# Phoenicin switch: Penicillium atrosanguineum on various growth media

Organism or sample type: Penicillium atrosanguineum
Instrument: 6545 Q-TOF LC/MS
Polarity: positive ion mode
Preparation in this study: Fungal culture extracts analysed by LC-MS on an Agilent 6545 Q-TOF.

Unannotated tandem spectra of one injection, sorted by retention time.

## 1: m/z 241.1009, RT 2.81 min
+++ (above 20% of base peak): 153.0975	181.0728	182.0797
++ (5-20%): 68.9824	70.0651	102.0936	113.9618	137.0696	149.0464	155.0680	213.1082	223.1068
+ (below 5%): 151.8968	182.1201

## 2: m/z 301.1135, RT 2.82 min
+++ (above 20% of base peak): 283.1072
++ (5-20%): 167.0592	195.0557	211.0858	239.0818
+ (below 5%): 119.0840	181.0953	235.0851	247.0877	265.0957

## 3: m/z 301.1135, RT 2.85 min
+++ (above 20% of base peak): 239.0809	283.1068
++ (5-20%): 167.0613	211.0870	247.0857
+ (below 5%): 142.1203	195.0563	265.0978

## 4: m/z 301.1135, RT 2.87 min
+++ (above 20% of base peak): 283.1074
++ (5-20%): 211.0869	222.0805	235.0860	239.0810	247.0863	265.0969
+ (below 5%): 167.0622	193.0779	195.0533	223.0863	236.0935	283.0425

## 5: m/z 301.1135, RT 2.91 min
+++ (above 20% of base peak): 211.0857	283.1071
++ (5-20%): 235.0863	239.0816
+ (below 5%): 85.0287	86.0966	142.1242	167.0612	184.0188	195.0508	247.0841	253.0957	265.0968	284.1134	301.1141

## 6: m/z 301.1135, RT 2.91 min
+++ (above 20% of base peak): 167.0596	211.0865
++ (5-20%): 86.0967	140.0499	168.0687	169.0767	193.0738	207.0918	219.0917	222.0776	235.0853
+ (below 5%): 109.9934	113.0229	139.0100	140.0920	182.0827	194.0878	195.0559	195.0909	206.0838	218.0824	221.0673	236.0932	247.0861

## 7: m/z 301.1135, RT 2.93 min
+++ (above 20% of base peak): 283.1079
++ (5-20%): 167.0601	211.0869	239.0807	265.0981
+ (below 5%): 42.0330	69.0706	86.0967	87.0997	235.0848	236.0888	247.0836	284.1140

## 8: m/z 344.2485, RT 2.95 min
+++ (above 20% of base peak): 185.1644	213.1587
++ (5-20%): 86.0963	231.1669	344.2511
+ (below 5%): 72.0809	214.1587	227.1751	335.1100

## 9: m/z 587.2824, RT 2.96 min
+++ (above 20% of base peak): 303.1526	475.2399	587.2910
++ (5-20%): 173.0924	285.1431	569.2794
+ (below 5%): 68.0496	70.0654	128.0730	131.0826	191.1006	235.1491	239.1370	304.1518	397.1875	457.2277	476.2503	522.9581	561.2281	570.2856	584.4539

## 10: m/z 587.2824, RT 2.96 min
+++ (above 20% of base peak): 173.0919	191.1018	285.1445	303.1553
++ (5-20%): 131.0811	475.2380	569.2786
+ (below 5%): 70.0643	96.0436	114.0552	120.0816	155.0824	286.1482	397.1996

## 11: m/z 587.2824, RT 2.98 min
+++ (above 20% of base peak): 303.1553	475.2396	587.2912
++ (5-20%): 191.1041	285.1444	569.2795
+ (below 5%): 131.0820	173.0918	304.1561	397.1990	457.2275	475.1439	476.2398	488.7029	547.1110	570.2861

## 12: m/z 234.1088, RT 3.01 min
+++ (above 20% of base peak): 107.0491	128.0700	234.1122
+ (below 5%): 75.0253	139.0060	147.0446	148.9492	166.0722	192.9387	206.1179	216.0600

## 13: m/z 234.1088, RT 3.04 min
+++ (above 20% of base peak): 107.0492	128.0704	234.1127
+ (below 5%): 177.0903	203.0687

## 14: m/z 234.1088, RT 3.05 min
+++ (above 20% of base peak): 107.0491	128.0706	234.1126
+ (below 5%): 206.1183

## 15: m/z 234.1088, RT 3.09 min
+++ (above 20% of base peak): 128.0703	234.1124
++ (5-20%): 107.0491
+ (below 5%): 203.0694

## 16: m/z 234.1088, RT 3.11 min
+++ (above 20% of base peak): 107.0490	128.0703	234.1127
+ (below 5%): 206.1173

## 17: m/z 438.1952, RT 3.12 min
+++ (above 20% of base peak): 136.0876	137.0953	152.0824	164.0816	166.0981	167.1050
++ (5-20%): 67.0413	72.0794	110.0698	123.0542	126.1019	137.0686	138.0667	138.1024	165.0882	173.0704	181.1187	182.1249	242.0948	266.0808	271.0985	273.1127	280.0955	300.1315	326.1372	367.1605	410.2120
+ (below 5%): 100.0757	103.0403	110.0482	122.0715	137.9571	240.0717	325.1085	328.1557	392.1602

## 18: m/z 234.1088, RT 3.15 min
+++ (above 20% of base peak): 107.0491	128.0703	234.1124
+ (below 5%): 159.0789

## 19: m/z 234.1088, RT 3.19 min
+++ (above 20% of base peak): 107.0492	128.0706	234.1126
+ (below 5%): 203.0695	206.1180

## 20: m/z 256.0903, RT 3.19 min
+++ (above 20% of base peak): 210.1105	238.1054
++ (5-20%): 148.0763	209.1032
+ (below 5%): 120.0440	127.9441	197.0795

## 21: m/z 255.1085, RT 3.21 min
+++ (above 20% of base peak): 209.1078	237.1022
+ (below 5%): 181.0771	182.0827

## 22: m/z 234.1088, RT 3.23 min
+++ (above 20% of base peak): 107.0491	128.0702	234.1126
+ (below 5%): 159.0824	206.1156

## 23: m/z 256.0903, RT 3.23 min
+++ (above 20% of base peak): 210.1095	238.1063
++ (5-20%): 57.0711	107.0457	120.0440	127.0871	145.0615	148.0733	150.9937	167.0358	169.0744	177.1406
+ (below 5%): 69.0715	98.0600	130.0658	209.1060	228.0865	238.8950

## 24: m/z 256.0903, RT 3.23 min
+++ (above 20% of base peak): 120.0436	131.0155	155.0684	182.0787	183.0853	210.1076
++ (5-20%): 56.9657	92.0501	109.0788	119.0352	140.9156	165.9771	168.0650	169.0835	207.0870	208.1028	209.1063	209.1562	226.1216
+ (below 5%): 72.9355	142.0626

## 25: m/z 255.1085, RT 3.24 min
+++ (above 20% of base peak): 209.1075	237.1024
+ (below 5%): 70.0284	77.0386	210.1079

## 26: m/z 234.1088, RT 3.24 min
+++ (above 20% of base peak): 107.0490	128.0701	234.1124
+ (below 5%): 166.0725	203.0717	206.1205	216.9344

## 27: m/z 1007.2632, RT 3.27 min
+++ (above 20% of base peak): 939.2890	961.2695
++ (5-20%): 940.2882	962.2736	1007.2727
+ (below 5%): 290.9868	412.0013	625.1104	626.1248	849.2237	939.7678

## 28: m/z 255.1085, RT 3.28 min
+++ (above 20% of base peak): 209.1074	237.1031
++ (5-20%): 43.0180	72.0792	95.0504	123.0847	165.0671	196.0717
+ (below 5%): 70.0659	107.0554	130.0518	144.9967	155.0625	166.0143

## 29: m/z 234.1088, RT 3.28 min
+++ (above 20% of base peak): 107.0489	128.0700	234.1121
+ (below 5%): 86.0581	126.0559	175.0738	192.9370

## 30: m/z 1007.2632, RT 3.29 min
+++ (above 20% of base peak): 1007.2776
++ (5-20%): 939.2839	961.2769
+ (below 5%): 309.8362	891.4664	895.0858	902.7279	940.2877	943.2784	945.3814	948.2953	962.2675	1001.6448	1001.6885

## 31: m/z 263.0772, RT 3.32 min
+++ (above 20% of base peak): 217.0759	218.0827	219.0920
++ (5-20%): 167.0632	190.0643	191.0714	216.0671	263.0810
+ (below 5%): 56.9641	74.0617	89.0234	119.0840	128.0643	129.0694	131.0167	139.0552	142.0750	143.0861	171.1148	192.0800	207.0923

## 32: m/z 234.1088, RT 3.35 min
+++ (above 20% of base peak): 128.0698	234.1123
++ (5-20%): 107.0488	192.9361
+ (below 5%): 84.9596	148.9512	157.8956	175.0804

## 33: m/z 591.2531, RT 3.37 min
+++ (above 20% of base peak): 307.1251
++ (5-20%): 60.0444	70.0630	123.0656	129.0762	129.1037	136.0361	180.0642	181.0718	195.0709	197.1293	231.1121	246.1338	279.0954	289.1194	290.1220	404.1052	414.1997	419.1740	573.2382	591.2612
+ (below 5%): 68.0497	86.0978	112.0759	116.0683	128.0697	134.0551	135.0413	137.0772	181.0442	213.0848	219.1087	234.0706	285.1479	376.1723	508.1343

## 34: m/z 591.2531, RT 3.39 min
+++ (above 20% of base peak): 136.0365	180.0605	197.1281	307.1253	591.2593
++ (5-20%): 70.0659	129.0645	159.1183	161.0838	174.0903	178.0527	179.0780	195.0715	213.0856	219.1094	225.1263	246.1337	264.0549	279.0966	287.1263	291.1342	293.1073	321.1455	344.1607	414.1860	419.1724	445.2170	573.2545
+ (below 5%): 85.0734	86.0613	123.0657	134.0312	147.0782	290.1424	389.1761	574.2547

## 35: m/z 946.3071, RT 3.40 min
+++ (above 20% of base peak): 946.3206
++ (5-20%): 662.1805
+ (below 5%): 70.0658	234.0099	267.0075	275.0397	290.0090	314.0484	317.0552	333.0257	333.0510	334.0508	343.0466	345.0528	363.0628	390.1115	415.0587	417.0804	419.0749	421.0656	432.1729	438.0787	439.0829	440.0880	457.0948	459.1439	472.1204	491.1043	550.1309	644.1823	645.1857	663.1682	740.2155	774.2374	834.2643	928.3104

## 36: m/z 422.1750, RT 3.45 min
+++ (above 20% of base peak): 192.0645	353.1118
++ (5-20%): 163.0616	193.0659	354.1187
+ (below 5%): 109.0643	301.1367	318.0973	352.0966	376.1749	380.9832	404.1671

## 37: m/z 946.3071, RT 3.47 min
+++ (above 20% of base peak): 223.1428	245.1207	292.0078	292.0430	317.0529	421.0722	506.1193	523.1597	550.1305	662.1837	774.2519	928.3129
++ (5-20%): 245.0125	271.1045	275.0052	291.1282	349.0511	363.0602	374.1031	403.2024	438.0857	484.1057	589.1254	644.1774	663.1841	755.3559	798.2563	816.2657	843.3953	887.2927	904.3090	929.3302	940.8395
+ (below 5%): 345.0528	430.1898	817.2732

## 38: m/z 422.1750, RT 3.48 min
+++ (above 20% of base peak): 192.0640	353.1121
+ (below 5%): 191.0568	330.2578	336.1045	354.1177

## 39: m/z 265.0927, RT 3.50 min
+++ (above 20% of base peak): 167.0606	205.0758	206.0839	219.0922
++ (5-20%): 140.0501	193.0776	207.0905	218.0860	247.0848
+ (below 5%): 91.0532	115.0538	165.0271	209.1059	235.0851

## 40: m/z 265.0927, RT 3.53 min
+++ (above 20% of base peak): 167.0603	206.0840	219.0919
++ (5-20%): 140.0505	205.0752	207.0918	209.1059	218.0820	247.0884
+ (below 5%): 56.9639	168.0690	179.0731	193.0737	235.0860
